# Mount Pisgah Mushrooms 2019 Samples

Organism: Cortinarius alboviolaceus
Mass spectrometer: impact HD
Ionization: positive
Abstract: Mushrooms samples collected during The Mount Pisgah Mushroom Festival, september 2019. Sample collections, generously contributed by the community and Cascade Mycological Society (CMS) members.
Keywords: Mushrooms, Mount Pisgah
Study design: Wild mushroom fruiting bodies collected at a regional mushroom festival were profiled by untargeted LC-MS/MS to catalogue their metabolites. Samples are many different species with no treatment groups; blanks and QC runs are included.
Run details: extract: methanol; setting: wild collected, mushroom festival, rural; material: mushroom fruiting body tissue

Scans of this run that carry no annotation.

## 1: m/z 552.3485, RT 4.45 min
S above 20% of base peak: 337.1523,424.2238,465.2779,312.1305,321.1571
M 5-20%: 182.0592,365.1459,338.1573,447.2655,299.1212

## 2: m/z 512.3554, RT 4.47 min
S above 20% of base peak: 512.3553,236.1335
M 5-20%: 494.3440,237.1363,496.3590
W below 5%: 144.0786,495.3471,151.0895

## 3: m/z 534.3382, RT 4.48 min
S above 20% of base peak: 447.2666,449.2813,448.2706
M 5-20%: 475.2620,431.2712,534.3375,433.2861,450.2850,476.2665,432.2744

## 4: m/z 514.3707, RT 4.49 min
S above 20% of base peak: 236.1335,512.3553
M 5-20%: 514.3705,496.3595,237.1364,498.3749,212.1103
W below 5%: 497.3642,144.0788,494.3441

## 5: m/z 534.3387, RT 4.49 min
S above 20% of base peak: 449.2819,447.2662,448.2697,450.2854,431.2705
M 5-20%: 475.2627,433.2861,451.2949,477.2774,534.3395

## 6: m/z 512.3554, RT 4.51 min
S above 20% of base peak: 236.1333,512.3553
M 5-20%: 496.3588,237.1368,494.3439
W below 5%: 144.0791,498.3749,495.3486,497.3618

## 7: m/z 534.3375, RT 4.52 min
S above 20% of base peak: 447.2670,449.2816,448.2700,475.2619
M 5-20%: 431.2711,450.2843,534.3376,433.2859,476.2666,432.2753

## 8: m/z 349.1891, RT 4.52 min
S above 20% of base peak: 349.1887
M 5-20%: 347.1403,265.0589,221.0965,191.0424,217.0589,243.0790,252.1503,245.0902,241.0593

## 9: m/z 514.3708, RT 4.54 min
S above 20% of base peak: 236.1335,514.3705,496.3597
M 5-20%: 497.3627,237.1371,512.3545
W below 5%: 144.0785,478.3483,414.2781,498.3680

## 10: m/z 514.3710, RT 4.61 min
S above 20% of base peak: 236.1336,514.3710,496.3598
M 5-20%: 497.3625,237.1362,478.3477,390.2432
W below 5%: 512.3560,144.0775,498.3709

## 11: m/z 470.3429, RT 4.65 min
S above 20% of base peak: 236.1334,470.3428
M 5-20%: 237.1370,452.3319
W below 5%: 144.0783,456.2699,453.3354,162.0912

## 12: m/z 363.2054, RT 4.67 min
S above 20% of base peak: 363.2048,331.1779
M 5-20%: 313.1657
W below 5%: 314.1712,332.1846,345.1926,347.1459,333.1896,263.1089,130.0497

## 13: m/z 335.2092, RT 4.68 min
S above 20% of base peak: 335.2083
M 5-20%: 333.1921,190.1035
W below 5%: 204.0859,222.0947,222.1338,160.0881,81.0380,333.1564,159.0775

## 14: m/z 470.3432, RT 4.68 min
S above 20% of base peak: 236.1332,470.3430,302.1620
M 5-20%: 237.1373,176.0504,452.3313,144.0784
W below 5%: 162.0902,365.1535,303.1660

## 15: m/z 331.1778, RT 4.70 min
S above 20% of base peak: 331.1777
M 5-20%: 314.0657,313.0636,329.0890,329.1561
W below 5%: 285.0635,296.0564,149.0384,137.1073,188.1221

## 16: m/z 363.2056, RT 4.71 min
S above 20% of base peak: 363.2057
M 5-20%: 331.1764,313.1680
W below 5%: 361.2042,79.0241,333.1668,293.1976,156.0579,333.2078,203.0313

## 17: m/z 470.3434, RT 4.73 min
S above 20% of base peak: 236.1337,470.3432
M 5-20%: 452.3318,237.1367,144.0787
W below 5%: 453.3358,302.1632

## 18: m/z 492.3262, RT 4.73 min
S above 20% of base peak: 405.2543,406.2578
M 5-20%: 492.3255,389.2585
W below 5%: 390.2626,184.0538,407.2595,433.2494

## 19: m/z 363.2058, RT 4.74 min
S above 20% of base peak: 363.2054
M 5-20%: 331.1777,313.1650
W below 5%: 348.1479,332.1825,347.1518,283.0714,177.0734,337.1899,329.1311

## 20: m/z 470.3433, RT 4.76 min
S above 20% of base peak: 236.1334,470.3429
M 5-20%: 452.3317,237.1373,144.0786
W below 5%: 381.2534,453.3377,380.3795

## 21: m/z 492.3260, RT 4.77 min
S above 20% of base peak: 405.2543,406.2570,492.3251
M 5-20%: 389.2593,184.0528,236.1346,433.2479
W below 5%: 407.2682,104.0800,406.3989

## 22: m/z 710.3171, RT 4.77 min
S above 20% of base peak: 276.0580
M 5-20%: 337.2628,142.0267,277.0619,100.0107
W below 5%: 294.0679,393.2483,160.0383,710.3256,338.2684

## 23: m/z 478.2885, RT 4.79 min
S above 20% of base peak: 337.2651,338.2643
M 5-20%: 393.2542,121.0748,135.0934,93.0413,306.2692,247.1076,81.0399,319.1798

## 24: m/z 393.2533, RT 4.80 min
S above 20% of base peak: 393.2531
M 5-20%: 391.2396,331.1770,195.1050,347.1493,149.0764,179.1232

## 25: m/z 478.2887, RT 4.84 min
S above 20% of base peak: 337.2635,338.2669,306.2679
M 5-20%: 95.0563,109.0741
W below 5%: 154.9887,263.2232,98.9558,81.0394,307.2697

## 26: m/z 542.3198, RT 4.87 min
S above 20% of base peak: 483.2435,104.0793,484.2471
M 5-20%: 146.9591,337.2630,542.3182,452.3009
W below 5%: 86.0665,485.2523,338.2676

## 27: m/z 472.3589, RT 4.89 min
S above 20% of base peak: 236.1333,472.3585
M 5-20%: 237.1364,454.3480
W below 5%: 144.0785,455.3510,162.0906

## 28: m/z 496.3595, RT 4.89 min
S above 20% of base peak: 407.2701,236.1337,496.3589,408.2737
M 5-20%: 391.2737,494.3423,478.3503,237.1365
W below 5%: 479.3506,144.0782

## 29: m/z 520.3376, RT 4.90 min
S above 20% of base peak: 431.2705,184.0535,432.2747
M 5-20%: 518.3404,104.0793,415.2745,520.3363,337.2628
W below 5%: 433.2820,124.9736

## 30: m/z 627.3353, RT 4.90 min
S above 20% of base peak: 627.3353
M 5-20%: 465.2789,624.0344,335.1807,466.2784,203.0341
W below 5%: 353.1862,319.2159,625.0399,293.0768

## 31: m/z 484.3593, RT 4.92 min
S above 20% of base peak: 236.1335,484.3588
M 5-20%: 466.3470,237.1365,467.3506
W below 5%: 144.0780

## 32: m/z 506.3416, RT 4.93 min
S above 20% of base peak: 419.2696,420.2733
M 5-20%: 506.3418,403.2748
W below 5%: 447.2670,421.2766,404.2730,184.0544

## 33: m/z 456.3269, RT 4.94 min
S above 20% of base peak: 194.0833,364.2761,148.0739,102.0270
M 5-20%: 337.2629,365.2797,195.0867,158.0593,176.0718,456.3267

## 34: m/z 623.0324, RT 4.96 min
S above 20% of base peak: 623.0315,540.0041,477.9848,558.0143,393.9626
M 5-20%: 475.9889,455.9817,413.9682,415.9689,541.0050

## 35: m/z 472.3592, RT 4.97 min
S above 20% of base peak: 236.1336,472.3587
M 5-20%: 454.3481,237.1367,144.0786
W below 5%: 455.3508,311.2466

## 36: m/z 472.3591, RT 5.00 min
S above 20% of base peak: 236.1333,472.3592
M 5-20%: 454.3481,208.0993,237.1370,162.0903
W below 5%: 144.0778,455.3505,470.3419,116.0440

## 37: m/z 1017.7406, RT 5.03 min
S above 20% of base peak: 520.3585,521.3618
M 5-20%: 433.2875,417.2916,522.3648
W below 5%: 1017.7413,434.2906,518.3425

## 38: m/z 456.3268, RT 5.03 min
S above 20% of base peak: 194.0835,364.2761,148.0740
M 5-20%: 456.3262,365.2790,102.0272,158.0591,195.0865,337.2639,318.2679

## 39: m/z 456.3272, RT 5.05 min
S above 20% of base peak: 194.0834,364.2760,148.0740
M 5-20%: 102.0273,365.2797,456.3269,337.2633,158.0593,195.0871,318.2685

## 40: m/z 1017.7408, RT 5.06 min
S above 20% of base peak: 520.3581,521.3625
M 5-20%: 433.2868,417.2921,434.2901,522.3622
W below 5%: 1017.7416

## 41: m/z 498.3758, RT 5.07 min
S above 20% of base peak: 236.1336,498.3753
M 5-20%: 480.3643,237.1369
W below 5%: 481.3676,144.0787,496.3597,162.0911

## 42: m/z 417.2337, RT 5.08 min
S above 20% of base peak: 154.9879,98.9556,95.0574
M 5-20%: 263.2219,109.0743,133.0768,175.1284,81.0391,123.0898,147.0961

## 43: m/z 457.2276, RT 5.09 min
S above 20% of base peak: 457.2276,194.0817,364.2776,194.9840,337.2655,148.0721,102.0266,338.2669
M 5-20%: 318.2646,236.1352

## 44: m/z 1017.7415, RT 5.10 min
S above 20% of base peak: 520.3583,521.3613
M 5-20%: 433.2869,522.3624
W below 5%: 417.2915,434.2907,1017.7394

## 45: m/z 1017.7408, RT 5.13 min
S above 20% of base peak: 520.3584,521.3618,433.2878
M 5-20%: 417.2920,522.3642,434.2907
W below 5%: 1017.7407

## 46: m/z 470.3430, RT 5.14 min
S above 20% of base peak: 208.1002,162.0907,470.3429,116.0442
M 5-20%: 380.3812,209.1041,378.2923,70.0323
W below 5%: 337.2630,424.3353

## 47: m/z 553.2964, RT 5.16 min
S above 20% of base peak: 553.2958
M 5-20%: 377.2577,313.2620,317.1993
W below 5%: 142.0266,369.1859,498.3893,378.2606,333.1657,551.3388

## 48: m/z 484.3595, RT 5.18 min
S above 20% of base peak: 222.1167,484.3595,130.0614,176.1079,84.0510
M 5-20%: 236.1341,102.0275,223.1205,438.3530
W below 5%: 468.3631

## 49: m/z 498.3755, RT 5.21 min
S above 20% of base peak: 236.1334,498.3749
M 5-20%: 480.3633,237.1370,481.3680,144.0784
W below 5%: 409.2853,162.0912

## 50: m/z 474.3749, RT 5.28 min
S above 20% of base peak: 236.1336,474.3752
M 5-20%: 456.3640,237.1374,144.0789,457.3687
W below 5%: 313.2622

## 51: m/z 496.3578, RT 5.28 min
S above 20% of base peak: 409.2861,236.1335,410.2903
M 5-20%: 496.3574,393.2900,480.3653
W below 5%: 237.1377,411.2907,394.2942,144.0787

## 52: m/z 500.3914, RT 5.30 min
S above 20% of base peak: 236.1336,500.3909
M 5-20%: 237.1369,498.3750,482.3799
W below 5%: 144.0789,483.3836

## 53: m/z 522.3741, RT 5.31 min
S above 20% of base peak: 435.3030,433.2868,436.3060,522.3723
M 5-20%: 419.3077,434.2901,520.3561,417.2917,420.3102
W below 5%: 437.3103

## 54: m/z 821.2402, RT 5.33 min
S above 20% of base peak: 821.2401,703.1957,309.0642,310.0674,704.1999
M 5-20%: 585.1528,291.0518,705.2028,311.0700
W below 5%: 292.0564

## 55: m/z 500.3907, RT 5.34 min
S above 20% of base peak: 236.1334,498.3747
M 5-20%: 500.3897,237.1365,480.3643
W below 5%: 481.3661,482.3758,144.0780,162.0903

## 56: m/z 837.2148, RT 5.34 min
S above 20% of base peak: 837.2148
M 5-20%: 719.1652,720.1713
W below 5%: 788.5726,520.3654,512.3616,341.1964,721.1628,236.1318,822.6160

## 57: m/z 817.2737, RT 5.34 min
S above 20% of base peak: 309.0644,703.1967
M 5-20%: 310.0674,291.0527,399.1164,704.2006,91.0247
W below 5%: 585.1520,400.1178,321.0645

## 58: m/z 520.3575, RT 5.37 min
S above 20% of base peak: 435.3024,436.3061
M 5-20%: 419.3063
W below 5%: 420.3098,433.2866,437.3085,463.2986

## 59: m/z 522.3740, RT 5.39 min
S above 20% of base peak: 435.3025,436.3059,522.3733
M 5-20%: 419.3065
W below 5%: 420.3099,437.3096,433.2865,463.2989

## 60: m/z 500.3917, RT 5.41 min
S above 20% of base peak: 236.1335,500.3907
M 5-20%: 498.3763,482.3798,237.1375,144.0787
W below 5%: 483.3839,480.3654
